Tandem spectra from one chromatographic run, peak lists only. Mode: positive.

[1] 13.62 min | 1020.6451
+ (0-10%): m/z 670.2523, 856.3699, 880.4592, 917.4348
++ (10-50%): m/z 531.3019, 534.2922, 799.4653, 830.3876, 857.9742, 900.4414, 935.5696, 960.3104, 985.7866, 990.8674, 993.1677, 1002.4919
+++ (50-100%): m/z 532.3324, 533.3114

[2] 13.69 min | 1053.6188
++ (10-50%): m/z 351.1382, 373.1309, 545.5499, 551.1490, 713.1448, 792.3197, 1017.5737
+++ (50-100%): m/z 971.6636, 997.3209, 1037.4380

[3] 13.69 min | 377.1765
+ (0-10%): m/z 263.0463, 319.1082
++ (10-50%): m/z 264.0493, 265.0515, 320.1118
+++ (50-100%): m/z 321.1145, 377.1767

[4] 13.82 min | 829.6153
+ (0-10%): m/z 103.1370, 258.0888, 357.7567, 460.4355, 475.4988, 527.7220, 528.2149, 607.4717, 744.7659, 819.3974
++ (10-50%): m/z 811.5024
+++ (50-100%): m/z 531.2600, 532.2625

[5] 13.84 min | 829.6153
+ (0-10%): m/z 507.5013, 509.2789, 534.1995, 562.2535, 588.4229, 644.9391, 673.5396, 727.3590, 742.5118, 770.5205, 784.8828, 787.1782, 797.3077, 812.5801
++ (10-50%): m/z 533.2157, 811.4675
+++ (50-100%): m/z 531.2321, 532.2803

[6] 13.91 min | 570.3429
+ (0-10%): m/z 104.1068, 105.1100, 106.0497, 124.9995, 227.2001, 385.2721, 552.3319, 570.3353
++ (10-50%): m/z 185.0766, 186.0773
+++ (50-100%): m/z 184.0729

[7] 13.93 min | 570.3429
+ (0-10%): m/z 125.0044, 186.0391, 293.3112, 465.2491, 483.3578, 507.3870, 513.2574, 514.2865, 525.2312, 531.2914, 550.2255, 553.3969
++ (10-50%): m/z 184.9600, 385.2179, 551.3646
+++ (50-100%): m/z 183.9711, 552.3131

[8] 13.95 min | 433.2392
+ (0-10%): m/z 100.9885, 147.1163, 154.1224, 171.1485, 208.9523, 212.9463, 215.1427, 223.0527, 244.9966, 279.1130, 320.1119, 321.0285, 321.1158, 377.0893, 377.1778
++ (10-50%): m/z 210.9493
+++ (50-100%): m/z 98.9840

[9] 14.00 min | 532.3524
+ (0-10%): m/z 319.1079, 320.1123, 487.2963
++ (10-50%): m/z 375.1711, 431.2333, 488.2992
+++ (50-100%): m/z 376.1739, 432.2366

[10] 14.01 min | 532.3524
+ (0-10%): m/z 431.2173
++ (10-50%): m/z 432.2348, 487.4456
+++ (50-100%): m/z 488.3087

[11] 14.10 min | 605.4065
+ (0-10%): m/z 249.2597, 544.0872
++ (10-50%): m/z 247.1888, 267.2111, 321.3566, 341.6534, 507.2338, 529.5667, 531.5972, 545.3652, 549.3636, 560.6921, 569.6073, 583.2793, 588.5189
+++ (50-100%): m/z 265.2744, 547.3318, 587.5192

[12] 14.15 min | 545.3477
+ (0-10%): m/z 125.0381, 126.0119, 225.1037, 266.2375, 482.4975, 523.2554, 528.3212
++ (10-50%): m/z 185.1161
+++ (50-100%): m/z 184.0580, 526.3483, 527.3461

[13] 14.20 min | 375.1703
++ (10-50%): m/z 263.0461
+++ (50-100%): m/z 319.1086, 375.1711

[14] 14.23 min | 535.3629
+ (0-10%): m/z 94.9945, 190.0143, 204.9641, 224.7680, 320.1113, 320.9107, 354.3157, 375.1755, 490.3001
++ (10-50%): m/z 321.1150, 322.1169, 376.1732, 433.2400, 434.2433
+++ (50-100%): m/z 377.1769, 378.1794

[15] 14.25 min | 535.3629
+ (0-10%): m/z 378.1602, 432.4176, 433.3438, 491.2338, 517.7697
++ (10-50%): m/z 434.2190, 489.2271
+++ (50-100%): m/z 490.3612

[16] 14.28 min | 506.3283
+ (0-10%): m/z 119.0734, 167.8610, 168.1013, 194.0199, 215.9856, 319.0999, 321.3118, 348.3496, 375.1641, 415.1918, 431.2276, 473.3289
++ (10-50%): m/z 376.1761, 432.2370
+++ (50-100%): m/z 377.1776, 433.2399, 489.3019

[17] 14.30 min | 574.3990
+ (0-10%): m/z 291.3602, 295.1903, 403.2995, 404.4916, 433.2484, 441.3254, 486.4507, 511.3861, 531.2834, 539.2946, 557.3279, 565.7007
++ (10-50%): m/z 431.1617, 555.7211, 556.4429
+++ (50-100%): m/z 389.2384, 487.3742, 529.3983

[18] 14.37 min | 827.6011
++ (10-50%): m/z 341.2669, 343.6770, 509.3743, 532.2682, 543.4763, 544.3508, 607.5750, 628.6626, 635.6153, 639.3753, 751.4882, 752.4644, 753.4795, 764.6912, 768.3750, 795.5452, 809.4486
+++ (50-100%): m/z 531.2843

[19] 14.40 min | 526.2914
+ (0-10%): m/z 125.0913, 203.1638, 268.7231, 311.2548, 337.0876, 386.3218, 467.2110, 508.2448, 509.2144
++ (10-50%): m/z 181.1177
+++ (50-100%): m/z 385.3409

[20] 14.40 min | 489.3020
+ (0-10%): m/z 131.0335, 238.8086, 264.0490, 319.1088, 357.2977, 375.1703, 417.7418, 431.2182, 432.2371
++ (10-50%): m/z 320.1117, 321.1147, 433.2409
+++ (50-100%): m/z 376.1741, 377.1769

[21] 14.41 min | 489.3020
+ (0-10%): m/z 431.4119, 434.0408
++ (10-50%): m/z 376.1030, 377.2433, 432.2915
+++ (50-100%): m/z 433.2204

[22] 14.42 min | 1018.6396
+ (0-10%): m/z 236.0374, 433.2942, 491.4360, 510.2948, 720.3153, 761.5616, 797.6512, 883.0103, 902.5784, 932.4683, 968.5454
++ (10-50%): m/z 509.2264, 800.6045, 870.3413, 958.0637, 1000.5216
+++ (50-100%): m/z 531.2655, 532.2874

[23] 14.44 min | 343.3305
+ (0-10%): m/z 229.1350
++ (10-50%): m/z 287.1205, 327.2339
+++ (50-100%): m/z 298.3701

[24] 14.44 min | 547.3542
+ (0-10%): m/z 133.0852, 152.8319, 157.2057, 208.8385, 259.2765, 376.1621, 461.0097, 488.6607, 517.3834
++ (10-50%): m/z 186.0774, 187.0811, 375.1654
+++ (50-100%): m/z 184.0728, 185.0764

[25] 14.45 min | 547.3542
+ (0-10%): m/z 164.0076, 184.0799, 185.0609, 186.0449, 186.9893, 236.0879, 268.0358, 407.3009, 424.8535, 425.4706, 426.3202, 487.3063, 488.3846, 502.2330, 514.3558
++ (10-50%): m/z 529.3625, 530.3528
+++ (50-100%): m/z 505.2246

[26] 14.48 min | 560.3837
++ (10-50%): m/z 341.3042, 367.1474, 413.1877, 419.1645, 455.1586, 461.4207, 489.0205, 493.7046, 500.4081, 502.4280, 532.4432, 541.3739, 542.4295, 545.3842
+++ (50-100%): m/z 487.4294, 515.4348, 525.6951, 543.3776

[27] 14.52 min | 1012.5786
++ (10-50%): m/z 425.3599, 535.2971, 609.4526, 655.2391, 712.5734, 730.1193, 789.3842, 872.6843, 892.5901, 897.3700, 943.7395, 968.4260, 980.4652, 983.6553, 995.8230, 996.7192
+++ (50-100%): m/z 982.5134, 994.9651

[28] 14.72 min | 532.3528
+ (0-10%): m/z 319.1088, 532.3540
++ (10-50%): m/z 487.2961
+++ (50-100%): m/z 375.1709, 431.2336

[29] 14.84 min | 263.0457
+ (0-10%): m/z 81.0727, 113.0554, 119.1612, 123.1310, 135.0865, 137.1272, 139.0471, 149.1531, 161.0852, 165.1914, 175.9475, 177.2288, 181.1373, 189.1268, 193.2326, 203.1392
++ (10-50%): m/z 163.1305
+++ (50-100%): m/z 245.2106

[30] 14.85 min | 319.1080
+++ (50-100%): m/z 263.0462, 319.1088

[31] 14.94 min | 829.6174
++ (10-50%): m/z 362.3590, 385.0014, 503.3685, 569.7288, 577.6344, 661.1927, 662.0352, 667.3778, 760.3655, 783.4467, 786.1887, 797.5974, 798.7148, 811.0890, 812.4021
+++ (50-100%): m/z 532.2174, 769.5107, 811.7026

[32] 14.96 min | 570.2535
+ (0-10%): m/z 105.1102, 124.9368, 133.0853, 185.0768, 185.9899, 186.0773, 227.2001, 373.2096, 385.2720, 496.2079, 527.2141, 551.3271, 552.3339
++ (10-50%): m/z 104.1069, 167.9794, 184.0730, 509.2031
+++ (50-100%): m/z 570.2554

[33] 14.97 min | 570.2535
+ (0-10%): m/z 167.8974, 184.0124, 185.0486, 385.2616, 496.3089, 510.1976, 513.2596, 514.2736, 527.3123, 550.4260
++ (10-50%): m/z 552.3268, 553.4102
+++ (50-100%): m/z 509.2186, 551.3643

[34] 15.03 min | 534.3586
+ (0-10%): m/z 110.9155, 119.0951, 151.0305, 163.9404, 173.2242, 321.1165, 431.2372, 454.5066, 488.2994, 513.9565, 534.3621
++ (10-50%): m/z 375.1696, 432.2365, 489.3018
+++ (50-100%): m/z 376.1740, 377.1770, 433.2399

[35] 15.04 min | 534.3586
+ (0-10%): m/z 431.2162, 432.2474
++ (10-50%): m/z 433.2241, 488.3175
+++ (50-100%): m/z 489.3166

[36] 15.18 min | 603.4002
++ (10-50%): m/z 127.0695, 265.1990, 301.1843, 319.2600, 457.3881, 491.2144, 505.2598, 527.2916, 529.8320, 544.1121, 548.2763, 568.3663, 586.4611
+++ (50-100%): m/z 321.2122, 543.0647, 547.1953, 560.2950, 585.5476

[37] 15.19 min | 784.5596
+ (0-10%): m/z 221.0904, 375.3257, 487.2815, 566.3169, 641.5365, 686.6215, 722.7834, 729.4688, 765.2158, 767.6935
++ (10-50%): m/z 298.2325, 766.5356
+++ (50-100%): m/z 728.5515

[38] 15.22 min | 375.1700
++ (10-50%): m/z 263.0462
+++ (50-100%): m/z 319.1087, 375.1711

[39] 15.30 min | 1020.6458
+ (0-10%): m/z 254.0995, 536.1024
++ (10-50%): m/z 532.4240, 542.5695, 582.4015, 611.5076, 663.6317, 777.6729, 809.8967, 904.8893, 941.6710, 961.5759, 985.7156, 1003.5110
+++ (50-100%): m/z 531.4014, 533.5231, 534.4518, 1002.5562

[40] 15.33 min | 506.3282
+ (0-10%): m/z 93.8586, 119.8417, 270.7407, 286.7313, 326.6942, 341.0158, 366.4518, 374.2398, 374.2812, 375.1514, 467.9722, 500.8187
++ (10-50%): m/z 376.1739, 432.2350, 504.3253
+++ (50-100%): m/z 377.1765, 433.2403, 489.3027

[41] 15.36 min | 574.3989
+ (0-10%): m/z 291.3503, 297.2303, 315.2910, 335.2868, 403.2775, 431.2591, 441.2258, 447.3375, 469.4082, 511.4031, 530.4565, 532.5523, 555.7240, 557.2881
++ (10-50%): m/z 487.2436, 529.4708, 556.3599
+++ (50-100%): m/z 389.2961

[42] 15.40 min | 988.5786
++ (10-50%): m/z 334.3820, 362.0826, 502.3512, 570.2183, 691.4797, 725.2902, 798.0118, 860.6356, 901.3660, 906.5327, 915.3348, 952.4370, 953.5736, 966.0735, 978.7039
+++ (50-100%): m/z 929.2651, 970.5149, 988.5682

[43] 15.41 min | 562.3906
+ (0-10%): m/z 165.0313, 191.8834, 232.9491, 280.9209, 339.0401, 368.2430, 424.2501, 429.2098, 431.2393, 488.1858, 517.2465, 540.7487
++ (10-50%): m/z 282.1300, 375.1724, 451.1629
+++ (50-100%): m/z 395.1006, 396.1044, 452.1671

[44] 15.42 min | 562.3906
+ (0-10%): m/z 215.0164, 282.1122, 283.1353, 313.2913, 346.3008, 471.3765, 475.3625, 484.3745, 499.4383, 501.2487, 503.1502, 506.1972, 517.3557, 553.7535
++ (10-50%): m/z 451.2341, 544.5283, 545.3502
+++ (50-100%): m/z 452.2249

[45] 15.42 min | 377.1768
+ (0-10%): m/z 263.0464, 319.1089
++ (10-50%): m/z 264.0495, 265.0515, 320.1119
+++ (50-100%): m/z 321.1146, 377.1772

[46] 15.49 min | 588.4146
+ (0-10%): m/z 398.4292, 421.2550, 447.3558, 454.3983, 488.4051, 489.3356, 491.4353, 530.3478, 531.2227, 535.4906, 552.3982
++ (10-50%): m/z 485.2772, 525.3728, 527.1972, 543.3757, 553.5787, 571.4556
+++ (50-100%): m/z 570.3802

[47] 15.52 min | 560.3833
+ (0-10%): m/z 264.0375, 280.1586, 320.2909, 439.3820, 487.3068, 499.1382, 507.3527, 509.2360, 530.6616, 549.6763
++ (10-50%): m/z 462.3441, 515.2813, 541.7625, 542.4696, 543.3946, 551.6350
+++ (50-100%): m/z 497.2948, 502.2740

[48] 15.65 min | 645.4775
+ (0-10%): m/z 250.1130, 262.0191, 316.1795, 317.2834, 318.2639, 332.2654, 333.1484, 334.1963, 459.5367, 460.4142, 474.4391, 582.4067, 627.5166, 628.4362
++ (10-50%): m/z 350.1642, 489.3756, 545.3535
+++ (50-100%): m/z 645.4736

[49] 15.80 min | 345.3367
+ (0-10%): m/z 135.9913, 191.2457, 211.2262, 217.1446, 274.3039
++ (10-50%): m/z 163.0890, 184.1398, 229.2294, 260.0618, 273.1058, 285.0181, 299.1893, 301.1073, 307.2915, 316.1018, 316.9659, 328.2695
+++ (50-100%): m/z 327.2147

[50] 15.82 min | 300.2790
+ (0-10%): m/z 136.0903, 139.1149, 141.1447, 142.1271, 170.1543, 186.1877, 191.1174, 199.1400, 212.2144, 213.2339, 226.1330, 245.1736, 263.3045, 280.3011
++ (10-50%): m/z 247.2289
+++ (50-100%): m/z 265.2199, 282.2286, 283.2215

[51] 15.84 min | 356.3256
+ (0-10%): m/z 119.0950, 154.1343, 164.9601, 200.0134, 220.9902, 256.1453, 265.2365, 266.1790, 268.9967, 281.2982, 282.1093, 298.9303, 310.3053, 321.2044, 339.1790
++ (10-50%): m/z 311.2566, 338.2967
+++ (50-100%): m/z 320.2257

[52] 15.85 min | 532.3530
+ (0-10%): m/z 319.1087, 532.3539
++ (10-50%): m/z 487.2962
+++ (50-100%): m/z 375.1710, 431.2337

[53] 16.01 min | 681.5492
++ (10-50%): m/z 195.0253, 259.2973, 276.2271, 278.1740, 352.2910, 384.1825, 386.2919, 416.3880, 467.3316, 487.4068, 505.5157, 569.4609, 581.5654, 605.5409, 663.4564
+++ (50-100%): m/z 282.1662, 294.2091, 623.4872

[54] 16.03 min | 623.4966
+ (0-10%): m/z 294.3189, 330.1484, 478.3535, 481.7231, 505.2589, 507.4404, 563.2736, 564.3599, 588.6202, 591.4670
++ (10-50%): m/z 184.0750, 393.2601, 565.3391, 587.5378, 606.4088
+++ (50-100%): m/z 496.3600, 567.1539, 605.4000

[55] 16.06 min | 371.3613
+ (0-10%): m/z 281.2513, 295.2275, 311.0665, 315.2294, 325.3194, 328.9495, 352.6685, 354.4127
++ (10-50%): m/z 128.9697, 146.9465, 241.0261, 298.1985, 308.2069, 326.2344, 353.3322, 355.0584
+++ (50-100%): m/z 259.1192, 280.2045

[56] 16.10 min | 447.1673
+ (0-10%): m/z 141.0871, 158.9969, 177.0095, 241.1034, 243.2660, 289.0175, 392.1194, 415.1183, 428.3309, 430.3274
++ (10-50%): m/z 215.0831, 223.0608, 259.0462, 271.2680, 279.1380, 429.3167
+++ (50-100%): m/z 335.0319, 391.0602

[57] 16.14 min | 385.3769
+ (0-10%): m/z 109.0973, 147.1877, 155.0747, 175.1195, 197.0699, 219.1704, 257.2103, 289.2964, 327.1987
++ (10-50%): m/z 131.0889, 247.2700, 255.1794, 293.2504, 315.2209, 329.2928, 349.2554, 357.2898
+++ (50-100%): m/z 367.2652

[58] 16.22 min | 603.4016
+ (0-10%): m/z 184.2088, 247.2943, 338.8112, 473.8368, 540.3323, 568.7459, 594.5168
++ (10-50%): m/z 265.2606, 319.2394, 505.2429, 518.2628, 542.2403, 561.3923, 584.6478, 586.4637, 593.8929
+++ (50-100%): m/z 545.3652, 585.4584

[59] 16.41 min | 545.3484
+ (0-10%): m/z 344.3196, 360.3253, 372.2199, 400.4784, 487.2156, 515.1600
++ (10-50%): m/z 184.0438, 318.2663, 374.3072, 415.4703, 459.4009, 482.3454, 485.2440, 500.3695, 513.4799, 526.7641, 528.2751
+++ (50-100%): m/z 527.4219

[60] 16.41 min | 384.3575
++ (10-50%): m/z 90.0276, 91.0893, 109.1005, 128.9518, 136.0073, 206.0709, 231.1600, 233.0208, 234.9668, 276.1344, 327.2422, 351.3312, 376.0489
+++ (50-100%): m/z 103.0746, 178.1229

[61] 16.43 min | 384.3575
+ (0-10%): m/z 158.9661, 221.2665, 236.1441, 283.1662, 303.0767, 338.1574, 340.0829
++ (10-50%): m/z 243.2387, 294.1447, 298.9330, 321.2219, 326.2564, 328.1108, 339.3116, 342.2611, 348.2494, 367.2427
+++ (50-100%): m/z 366.2311

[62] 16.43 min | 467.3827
+ (0-10%): m/z 95.0857, 109.1005, 128.9533, 170.1172, 205.1022, 259.9019, 260.1679, 280.0422, 299.1425, 326.2756, 355.2076, 371.1568, 377.3034, 393.2597, 463.1299
++ (10-50%): m/z 411.2690, 449.3220
+++ (50-100%): m/z 261.1651

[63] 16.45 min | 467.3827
+ (0-10%): m/z 170.0490, 188.1229, 263.0894, 280.3101, 326.2152, 355.2455, 369.2000, 385.2570, 404.2793, 407.2085, 409.2256, 410.3196, 412.2013, 450.3999
++ (10-50%): m/z 261.1117, 422.3807, 449.2744
+++ (50-100%): m/z 411.3159

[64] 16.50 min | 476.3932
+ (0-10%): m/z 184.0591, 265.0600, 340.3499, 341.3705, 414.1004, 420.2396, 433.3889, 458.2838, 459.2981
++ (10-50%): m/z 476.3927
+++ (50-100%): m/z 413.2762, 431.2947

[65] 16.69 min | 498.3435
+ (0-10%): m/z 104.1068, 105.1100, 124.9996, 315.2776, 480.3339, 498.3434
++ (10-50%): m/z 185.0766, 186.0773
+++ (50-100%): m/z 184.0729

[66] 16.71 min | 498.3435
+ (0-10%): m/z 435.4247, 453.3726, 478.3597, 481.3281
++ (10-50%): m/z 185.0169, 185.9872
+++ (50-100%): m/z 183.9843, 480.3266

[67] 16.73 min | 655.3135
+ (0-10%): m/z 175.0151, 181.0257, 227.0464, 231.0776, 257.0571, 283.1089, 331.1303, 339.1706
++ (10-50%): m/z 313.1194, 369.1818, 487.1277, 655.3149
+++ (50-100%): m/z 543.1896, 599.2525

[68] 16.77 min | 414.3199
++ (10-50%): m/z 186.0151, 218.2690, 223.2112, 247.2175, 274.9896, 299.2066, 324.2347, 326.8805, 331.7125, 341.2945, 368.1116, 374.1888, 376.1788, 398.2853, 399.1112
+++ (50-100%): m/z 342.2608, 396.4621, 397.2008

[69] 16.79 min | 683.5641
++ (10-50%): m/z 198.1037, 210.0723, 228.1186, 230.2307, 256.2021, 259.2061, 269.1391, 282.2934, 354.2826, 386.3413, 519.1460, 580.1047, 665.5432
+++ (50-100%): m/z 280.2737, 294.2158, 296.2260, 607.5082, 625.3857

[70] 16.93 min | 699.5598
+ (0-10%): m/z 210.1074, 558.3918, 597.0964
++ (10-50%): m/z 202.1488, 278.1559, 280.3270, 292.2646, 294.3566, 296.2712, 310.3129, 328.2087, 362.1295, 601.5966, 623.4376, 654.3455, 681.5010, 682.3482
+++ (50-100%): m/z 641.5488

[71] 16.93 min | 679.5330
+ (0-10%): m/z 180.0983, 194.8145, 206.1141, 222.1116, 223.1186, 224.1246, 236.1265, 261.2199, 280.1533, 282.1292, 318.2408, 320.2564, 477.3698, 534.7333, 632.5071
++ (10-50%): m/z 184.0730, 220.1299
+++ (50-100%): m/z 194.1146

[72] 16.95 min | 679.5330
++ (10-50%): m/z 220.0817, 282.0483, 292.2196, 294.2266, 318.2137, 350.2388, 378.2531, 382.2688, 491.1672, 518.3433, 538.4654, 592.3530, 595.4689, 621.5238, 623.2779, 661.5068
+++ (50-100%): m/z 662.5018, 679.5294

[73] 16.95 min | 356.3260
++ (10-50%): m/z 106.8488, 201.0468, 202.0484, 211.2389, 285.0075, 340.2606
+++ (50-100%): m/z 286.0099

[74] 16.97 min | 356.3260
+ (0-10%): m/z 123.0457, 236.2810, 246.1422, 267.9389, 293.2406, 328.3036
++ (10-50%): m/z 201.1760, 268.9931, 278.1219, 282.2150, 284.9392, 296.9451, 311.1420, 312.1237, 321.3746, 339.2765, 356.3225
+++ (50-100%): m/z 338.3370

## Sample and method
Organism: Mus musculus
Instrument: LTQ Orbitrap Velos
Method: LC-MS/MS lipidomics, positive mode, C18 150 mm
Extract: MPLEx chloroform/methanol, lipid phase
Material: brain cortex
Treatment: mock (PBS)
Time: 6 days
Strain: C57BL/6J
Study: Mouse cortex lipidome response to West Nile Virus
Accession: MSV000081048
